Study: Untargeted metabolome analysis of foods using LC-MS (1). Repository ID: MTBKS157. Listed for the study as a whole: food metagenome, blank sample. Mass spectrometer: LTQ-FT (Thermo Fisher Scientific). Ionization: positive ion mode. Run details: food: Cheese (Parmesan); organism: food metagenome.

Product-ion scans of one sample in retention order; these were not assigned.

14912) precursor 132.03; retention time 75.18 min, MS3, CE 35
over 20% at m/z 85.9878.

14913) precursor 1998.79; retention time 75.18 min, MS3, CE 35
over 20% at m/z 1936.3020 / 1951.2029 / 1960.7341 / 1975.6331 / 1990.7566 / 1995.6655.
5 to 20% at m/z 1900.8748 / 1917.0032 / 1933.3618 / 1948.5940 / 1953.0671 / 1955.3337 / 1959.3328 / 1973.3027 / 1977.5464 / 1983.4988 / 1985.0955 / 1986.2380.

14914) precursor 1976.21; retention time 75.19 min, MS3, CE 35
over 20% at m/z 1924.5928 / 1933.8430 / 1938.3181 / 1955.4324 / 1965.6028 / 1970.2449.
5 to 20% at m/z 1836.5300 / 1849.3350 / 1872.4575 / 1908.5598 / 1916.5552 / 1923.9392 / 1945.0662 / 1945.9065 / 1957.1079 / 1961.3491 / 1971.2485 / 1972.4397.

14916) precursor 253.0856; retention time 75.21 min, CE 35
over 20% at m/z 150.9535 / 235.1481 / 238.0562 / 253.0877.
5 to 20% at m/z 185.2108 / 195.2468 / 197.2077 / 211.0683 / 225.0414 / 239.0573.
up to 5% at m/z 119.0212 / 123.0856 / 128.9944 / 135.0654 / 142.9029 / 155.1323 / 185.9589 / 199.1396.

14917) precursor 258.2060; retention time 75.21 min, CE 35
over 20% at m/z 132.0422 / 212.0835 / 240.0949.
5 to 20% at m/z 86.0432.

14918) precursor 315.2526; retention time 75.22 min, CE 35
over 20% at m/z 297.1097.
5 to 20% at m/z 279.3303.
up to 5% at m/z 255.1694.

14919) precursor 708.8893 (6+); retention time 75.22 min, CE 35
over 20% at m/z 686.6974 / 692.3037 / 776.1632 / 781.3514 / 795.6998 / 798.4404 / 801.1131 / 801.8735 / 940.8342 / 951.7448 / 976.6469 / 1001.3747 / 1943.9784 / 1945.6693 / 1955.1526 / 1967.1630 / 1992.6066 / 1993.9149.

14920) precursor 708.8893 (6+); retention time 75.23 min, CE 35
over 20% at m/z 686.5174 / 689.8134 / 691.9265 / 692.5883 / 753.8073 / 761.8525 / 776.1007 / 781.4543 / 782.2040 / 795.4130 / 798.6251 / 802.0013 / 830.6909 / 976.8613 / 1001.4583 / 1889.5095 / 1901.9729 / 1948.1566.

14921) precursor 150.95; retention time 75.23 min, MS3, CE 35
over 20% at m/z 107.1031 / 132.9877.

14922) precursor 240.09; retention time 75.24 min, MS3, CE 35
over 20% at m/z 211.9542.
up to 5% at m/z 85.9568 / 184.3129 / 198.0274.

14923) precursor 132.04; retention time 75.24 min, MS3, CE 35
over 20% at m/z 85.9863.

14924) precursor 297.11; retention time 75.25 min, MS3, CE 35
over 20% at m/z 279.2521.
up to 5% at m/z 137.1623 / 197.0397 / 205.0379 / 241.3298 / 256.1381 / 261.1878 / 269.3374.

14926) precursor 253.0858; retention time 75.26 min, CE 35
over 20% at m/z 151.0929 / 217.1990 / 235.1468.
5 to 20% at m/z 129.0313 / 147.0437 / 151.9453 / 179.1511 / 185.0173 / 197.0564 / 207.1307 / 225.0833 / 238.1272.
up to 5% at m/z 124.0947 / 169.1599 / 170.8985 / 188.8444 / 211.1202 / 239.2551.

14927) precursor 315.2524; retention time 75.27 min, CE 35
over 20% at m/z 297.1343.
up to 5% at m/z 279.2894.

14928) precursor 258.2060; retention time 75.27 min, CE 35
over 20% at m/z 132.0495 / 211.9525 / 240.0459.
5 to 20% at m/z 85.9989.

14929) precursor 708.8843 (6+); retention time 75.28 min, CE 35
over 20% at m/z 674.3093 / 683.0803 / 692.5273 / 749.7755 / 761.6402 / 776.0895 / 781.2684 / 795.4030 / 798.1573 / 801.4109 / 828.0640 / 976.5213 / 977.4238 / 1001.6629 / 1847.0662 / 1934.6954 / 1952.7668 / 1989.3549.

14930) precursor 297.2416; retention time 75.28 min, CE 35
over 20% at m/z 279.2348.
5 to 20% at m/z 261.2779.
up to 5% at m/z 197.0269 / 239.2689 / 243.1859.

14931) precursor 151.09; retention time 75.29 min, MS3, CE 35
over 20% at m/z 132.9558.

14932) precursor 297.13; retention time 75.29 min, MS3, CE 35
over 20% at m/z 279.2467.
5 to 20% at m/z 243.1901.
up to 5% at m/z 183.3044 / 261.0734.

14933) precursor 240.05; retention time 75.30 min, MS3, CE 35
over 20% at m/z 211.9526.
5 to 20% at m/z 198.0929.
up to 5% at m/z 86.0196 / 172.0544.

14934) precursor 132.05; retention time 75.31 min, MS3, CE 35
over 20% at m/z 85.8996.

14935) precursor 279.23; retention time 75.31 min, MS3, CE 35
over 20% at m/z 243.3068 / 261.1725.
5 to 20% at m/z 109.1431 / 122.9824 / 126.8575 / 137.0120 / 149.0632 / 165.0230 / 173.1513 / 179.0631 / 183.1331 / 195.1575 / 196.9725 / 207.1540 / 219.1698 / 233.1904 / 237.1289 / 275.2234.

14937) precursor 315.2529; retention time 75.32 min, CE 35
over 20% at m/z 297.0828.
5 to 20% at m/z 279.2064.

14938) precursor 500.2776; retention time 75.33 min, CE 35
over 20% at m/z 359.4228 / 482.3237.
5 to 20% at m/z 285.2645 / 439.3932.
up to 5% at m/z 267.3009.

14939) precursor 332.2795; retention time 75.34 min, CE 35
over 20% at m/z 108.1397 / 123.1231 / 156.9706 / 197.8758 / 223.1547 / 237.1270 / 239.1487 / 244.7232 / 272.2439 / 289.1274 / 315.3497 / 322.8626.
5 to 20% at m/z 135.1338 / 147.8777 / 178.1925 / 194.9675 / 243.1261 / 284.7341.

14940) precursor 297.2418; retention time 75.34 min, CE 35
over 20% at m/z 279.1622.
5 to 20% at m/z 261.1798.
up to 5% at m/z 239.1827.

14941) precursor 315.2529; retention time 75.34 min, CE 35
over 20% at m/z 299.2089.
up to 5% at m/z 271.1245 / 274.3268 / 281.3329 / 307.8261.

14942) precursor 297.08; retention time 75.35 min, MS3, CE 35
over 20% at m/z 279.2067.
5 to 20% at m/z 261.2525.

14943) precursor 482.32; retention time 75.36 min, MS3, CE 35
over 20% at m/z 215.2544 / 267.4469 / 285.3802 / 328.2555 / 412.5537 / 439.4342.
5 to 20% at m/z 189.1181 / 394.9937 / 446.2907 / 465.3617.
up to 5% at m/z 299.4375 / 359.1798.

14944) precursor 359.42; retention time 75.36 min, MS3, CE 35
over 20% at m/z 109.1154 / 145.1377 / 159.0414 / 171.0684 / 185.1351 / 201.1929 / 203.3236 / 224.8350 / 239.2450.
5 to 20% at m/z 94.8454 / 131.3150 / 157.0437 / 173.2381 / 187.0421 / 243.1805 / 267.6059.

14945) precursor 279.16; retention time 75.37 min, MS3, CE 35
over 20% at m/z 207.2307 / 243.2421 / 261.2475.
5 to 20% at m/z 95.0036 / 109.1546 / 123.0769 / 133.2112 / 135.1143 / 136.9288 / 147.0605 / 161.1758 / 164.9800 / 173.1628 / 187.0557 / 209.1884 / 221.2248.
up to 5% at m/z 104.8395 / 237.2324.

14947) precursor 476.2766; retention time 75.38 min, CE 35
over 20% at m/z 335.2995 / 458.2945.
5 to 20% at m/z 415.3576.

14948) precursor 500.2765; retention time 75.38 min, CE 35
over 20% at m/z 359.2022 / 482.2558.
up to 5% at m/z 267.3257 / 285.1826 / 457.3638.

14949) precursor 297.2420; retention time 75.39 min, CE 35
over 20% at m/z 279.1849.
up to 5% at m/z 239.1820 / 243.1732 / 288.3417.

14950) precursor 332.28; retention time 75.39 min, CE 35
over 20% at m/z 297.1248 / 300.2035 / 313.9662 / 314.9773 / 323.8630.
5 to 20% at m/z 120.0843 / 159.8241 / 182.8824 / 207.0492 / 216.1592 / 219.8954 / 242.9863 / 253.0339 / 280.9892 / 304.2924 / 308.3575 / 311.8281 / 327.1034.

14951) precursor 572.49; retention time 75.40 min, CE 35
over 20% at m/z 299.3056 / 327.3143 / 355.4180 / 383.4620 / 411.4219 / 439.3957.
up to 5% at m/z 405.1618 / 451.5311 / 527.6470 / 553.9548 / 554.7332.

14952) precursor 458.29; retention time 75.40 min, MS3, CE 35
over 20% at m/z 261.3392 / 415.2078.
5 to 20% at m/z 137.0617 / 243.2621 / 300.9108.
up to 5% at m/z 144.0895 / 147.0660 / 149.1045 / 162.9032 / 173.1777 / 304.6135 / 307.0768 / 351.9165 / 373.4037 / 429.2537 / 440.5323.

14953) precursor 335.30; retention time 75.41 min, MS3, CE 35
over 20% at m/z 133.1242 / 134.8104 / 147.0007 / 159.1242 / 173.1819 / 187.2625 / 243.1862 / 247.2715.
5 to 20% at m/z 115.1796 / 119.0640 / 137.0930 / 144.8227 / 149.2628 / 174.9303 / 180.9211 / 214.9081 / 258.9407 / 317.4911.

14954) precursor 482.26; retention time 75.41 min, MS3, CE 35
over 20% at m/z 267.2369 / 285.2325 / 328.3806 / 439.4071.
5 to 20% at m/z 169.1145 / 185.0644 / 187.2416 / 194.2641 / 233.2195 / 241.2603 / 311.5350 / 315.0960 / 422.4072.
up to 5% at m/z 205.0465 / 243.1672 / 369.3754 / 421.6983 / 437.3089.

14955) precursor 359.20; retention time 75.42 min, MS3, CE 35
over 20% at m/z 132.6842 / 148.8264 / 159.0494 / 173.0850 / 197.0953 / 201.2498 / 203.1524 / 209.0291 / 211.1323 / 267.1717.
5 to 20% at m/z 119.0524 / 128.9553 / 139.1173 / 140.9729 / 142.7829 / 157.0240 / 199.2271 / 239.2637.

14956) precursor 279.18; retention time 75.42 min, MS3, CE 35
over 20% at m/z 243.3327 / 261.2792.
5 to 20% at m/z 136.9958 / 173.1202 / 203.0889 / 205.1022 / 207.1652 / 219.2125 / 221.2369 / 223.2113 / 233.1157.
up to 5% at m/z 123.1580 / 146.9359 / 151.1842 / 160.9360 / 165.0781 / 236.6730 / 250.9134.

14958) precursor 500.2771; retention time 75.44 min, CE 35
over 20% at m/z 359.3860 / 482.2864.
5 to 20% at m/z 285.2188.
up to 5% at m/z 267.3185 / 439.3015 / 457.3879.

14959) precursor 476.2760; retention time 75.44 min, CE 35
over 20% at m/z 335.3598 / 458.2914.
5 to 20% at m/z 415.2930.
up to 5% at m/z 261.2301 / 433.0708 / 459.3019.

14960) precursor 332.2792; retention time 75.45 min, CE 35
over 20% at m/z 314.3841 / 315.1407 / 324.0368.
5 to 20% at m/z 106.0675 / 129.0752 / 151.0507 / 165.0340 / 172.1910 / 197.1944 / 239.8995 / 254.9010 / 297.0743 / 304.1041.
up to 5% at m/z 156.9417 / 252.9904 / 269.0334 / 272.2112 / 311.2283.

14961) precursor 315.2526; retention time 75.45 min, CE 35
over 20% at m/z 299.2871.
5 to 20% at m/z 281.1546.
up to 5% at m/z 167.1662 / 188.0572 / 202.9818 / 216.1573 / 257.0201 / 286.2001 / 287.9443.

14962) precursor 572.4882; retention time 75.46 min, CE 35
over 20% at m/z 327.3498 / 383.4247 / 411.3849 / 439.3910.
5 to 20% at m/z 299.2885 / 355.3853 / 554.3823.
up to 5% at m/z 467.2817 / 510.7867 / 562.8896.

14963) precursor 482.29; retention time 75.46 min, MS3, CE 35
over 20% at m/z 267.0867 / 285.2857 / 328.4880 / 439.2185.
5 to 20% at m/z 145.3162 / 154.8964 / 189.3112 / 200.9106 / 211.0042 / 218.2581 / 327.1130 / 331.1388 / 332.4040 / 346.3651 / 369.1019 / 372.0425 / 464.1412.
up to 5% at m/z 217.3915.

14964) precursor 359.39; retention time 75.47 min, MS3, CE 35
over 20% at m/z 104.9127 / 119.0850 / 135.1531 / 151.0998 / 156.9270 / 161.2911 / 173.1608 / 174.9373 / 186.7029 / 197.2481 / 199.1746 / 223.2258 / 259.4117 / 265.3860 / 267.2864 / 269.2984 / 285.3470 / 341.4803.

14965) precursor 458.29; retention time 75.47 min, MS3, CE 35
over 20% at m/z 243.2593 / 261.3670 / 415.2268.
5 to 20% at m/z 191.2604 / 304.3225.
up to 5% at m/z 163.1283 / 173.1612 / 215.3274 / 287.1526 / 335.5249 / 359.0665.

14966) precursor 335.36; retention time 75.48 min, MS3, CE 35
over 20% at m/z 131.0399 / 159.1848 / 160.9600 / 173.0053 / 175.2179 / 187.1927 / 203.0783 / 243.2531 / 317.3199.
5 to 20% at m/z 115.0442 / 116.7479 / 121.1309 / 133.1402 / 147.1747 / 157.1591 / 206.1650 / 219.3369 / 261.4010.

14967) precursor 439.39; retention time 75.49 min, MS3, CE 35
over 20% at m/z 197.1167 / 211.0599.

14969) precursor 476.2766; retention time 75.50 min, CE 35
over 20% at m/z 335.2990 / 458.2194.
5 to 20% at m/z 415.1800.
up to 5% at m/z 261.2627.

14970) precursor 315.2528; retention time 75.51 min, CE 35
over 20% at m/z 299.2713.
5 to 20% at m/z 281.1160.
up to 5% at m/z 286.1665 / 300.2682.

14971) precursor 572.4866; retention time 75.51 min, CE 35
over 20% at m/z 327.2615 / 355.3607 / 383.4636 / 439.5243.
5 to 20% at m/z 299.3582 / 554.4711.

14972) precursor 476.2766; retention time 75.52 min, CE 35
over 20% at m/z 336.3263 / 458.2379 / 459.1989.
5 to 20% at m/z 335.2906 / 416.4103.
up to 5% at m/z 389.6878 / 415.3620 / 460.2957.

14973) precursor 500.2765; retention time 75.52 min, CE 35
over 20% at m/z 359.2690 / 360.4454 / 482.2226 / 483.3151.
5 to 20% at m/z 398.2513.
up to 5% at m/z 268.1866 / 285.1955 / 440.3683 / 458.4387.

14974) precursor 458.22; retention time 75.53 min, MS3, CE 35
over 20% at m/z 261.2237 / 415.2184.
5 to 20% at m/z 173.1307 / 243.2735 / 304.3170 / 344.9937 / 429.3146 / 440.4565.
up to 5% at m/z 146.9486 / 189.3736 / 201.3197 / 295.1489 / 335.4762 / 370.7051.

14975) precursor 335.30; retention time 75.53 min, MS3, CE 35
over 20% at m/z 105.0615 / 118.9179 / 121.0422 / 130.9994 / 132.9812 / 145.0180 / 147.0942 / 157.2060 / 159.1050 / 161.2268 / 163.2775 / 173.1155 / 187.0669 / 197.3655 / 199.4279 / 243.3814 / 260.9293 / 317.3701.

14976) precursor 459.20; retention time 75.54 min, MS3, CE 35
over 20% at m/z 261.4731 / 415.2553 / 416.2676.
5 to 20% at m/z 166.9074 / 197.2569 / 200.3225 / 279.2336 / 441.3912.

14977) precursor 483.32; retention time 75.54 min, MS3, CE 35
over 20% at m/z 440.3697.
5 to 20% at m/z 172.8080 / 176.4715 / 191.8628 / 243.3831 / 268.3904 / 286.1890 / 328.4094 / 329.5842 / 360.2396 / 437.1102.
up to 5% at m/z 190.2821 / 331.9561 / 372.2723.

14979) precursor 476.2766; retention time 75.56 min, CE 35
over 20% at m/z 335.3543 / 336.2706 / 459.2676.
5 to 20% at m/z 415.3830 / 416.2943 / 458.2407.
up to 5% at m/z 262.2139 / 265.3241 / 341.9146 / 387.3235 / 422.3866 / 433.2620 / 460.4270.

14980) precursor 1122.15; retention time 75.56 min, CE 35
over 20% at m/z 547.9666 / 575.0586 / 618.7271 / 640.5936 / 731.0229 / 834.6107 / 858.1477 / 910.8951 / 932.8800 / 990.2107 / 1008.6533 / 1025.0852 / 1041.6975 / 1057.1584 / 1064.3218 / 1073.9500 / 1085.6066 / 1094.8945.

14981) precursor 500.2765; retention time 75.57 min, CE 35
over 20% at m/z 360.3102 / 483.3095.
5 to 20% at m/z 187.1365 / 201.9793 / 328.3447 / 457.8172.
up to 5% at m/z 154.9343 / 198.9205 / 271.1412 / 288.3510 / 343.3160 / 443.3539 / 482.0083.

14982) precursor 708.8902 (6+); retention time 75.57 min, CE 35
over 20% at m/z 1999.5691.
5 to 20% at m/z 692.3373 / 753.0184 / 781.6603 / 798.2749 / 801.7354 / 828.2167 / 940.5240 / 951.9090 / 1900.4183 / 1981.2517 / 1984.2072 / 1989.3373 / 1991.7399 / 1997.0188.
up to 5% at m/z 762.1021 / 1868.8479 / 1966.0358.

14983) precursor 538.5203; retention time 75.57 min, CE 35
over 20% at m/z 520.5098.
5 to 20% at m/z 467.8824 / 477.4109 / 489.1013 / 502.1152 / 503.2132 / 510.5011 / 521.5269 / 529.9734.
up to 5% at m/z 355.3015 / 406.4926 / 435.2821 / 468.9824 / 481.3461 / 494.3799 / 495.2697 / 506.2645.

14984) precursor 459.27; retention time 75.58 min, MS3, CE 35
over 20% at m/z 262.1348 / 305.5052 / 415.3719 / 416.2590.
5 to 20% at m/z 131.4570 / 147.1575 / 149.8978 / 288.1145 / 324.4952 / 441.1941.
up to 5% at m/z 159.3804 / 188.2432 / 304.4682 / 374.2044 / 389.3871.

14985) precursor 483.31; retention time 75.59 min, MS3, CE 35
over 20% at m/z 186.8203 / 200.0619 / 258.0578 / 259.7224 / 286.2565 / 347.2912 / 358.1424 / 360.3025 / 439.6474 / 440.5139 / 467.4666.
5 to 20% at m/z 154.9049 / 230.2428.

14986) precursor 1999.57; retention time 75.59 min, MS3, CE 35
over 20% at m/z 1956.2339 / 1961.3230 / 1963.5730 / 1974.8279 / 1979.9641 / 1990.3762.
5 to 20% at m/z 1924.4460 / 1929.2141 / 1932.4241 / 1959.0500 / 1959.9456 / 1968.6711 / 1971.9509 / 1976.9849 / 1981.6150 / 1986.6021 / 1988.5715 / 1994.1326.

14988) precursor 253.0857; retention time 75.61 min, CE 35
over 20% at m/z 150.9554 / 235.1557 / 238.0795.
5 to 20% at m/z 122.9562 / 141.0368 / 146.9022 / 154.8276 / 175.0601 / 179.0078 / 180.8589 / 184.9723 / 191.1163 / 206.9803 / 208.8961 / 217.1560 / 225.0682 / 225.9966 / 239.2285.

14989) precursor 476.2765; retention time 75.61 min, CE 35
over 20% at m/z 335.3304 / 336.3564 / 458.3383 / 459.2718.
5 to 20% at m/z 416.2016.
up to 5% at m/z 189.0390 / 262.2674 / 463.0463.

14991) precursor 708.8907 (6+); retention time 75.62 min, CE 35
over 20% at m/z 1985.2615.
5 to 20% at m/z 802.1586 / 976.4438 / 1975.9628 / 1990.8444.
up to 5% at m/z 677.2634 / 753.6501 / 761.6869 / 781.4277 / 798.4774 / 827.7630 / 977.1526 / 1001.8198 / 1937.8030 / 1947.2279 / 1959.9183 / 1973.0189 / 1997.6364.

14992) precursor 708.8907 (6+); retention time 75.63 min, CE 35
over 20% at m/z 1965.2161 / 1966.2439 / 1991.4281 / 1999.5837.
5 to 20% at m/z 781.3895 / 795.0184 / 796.1188 / 798.3383 / 801.8737 / 952.6352 / 976.5195 / 1886.1271 / 1933.8783 / 1971.3845 / 1972.2273 / 1986.9420 / 1987.9208 / 1989.6459.

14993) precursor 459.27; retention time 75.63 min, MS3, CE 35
over 20% at m/z 262.4034 / 360.7225 / 415.4386 / 416.2438 / 441.1310.
5 to 20% at m/z 229.0153 / 366.0407.

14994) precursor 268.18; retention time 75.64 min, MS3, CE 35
over 20% at m/z 212.1510.
5 to 20% at m/z 252.0734.
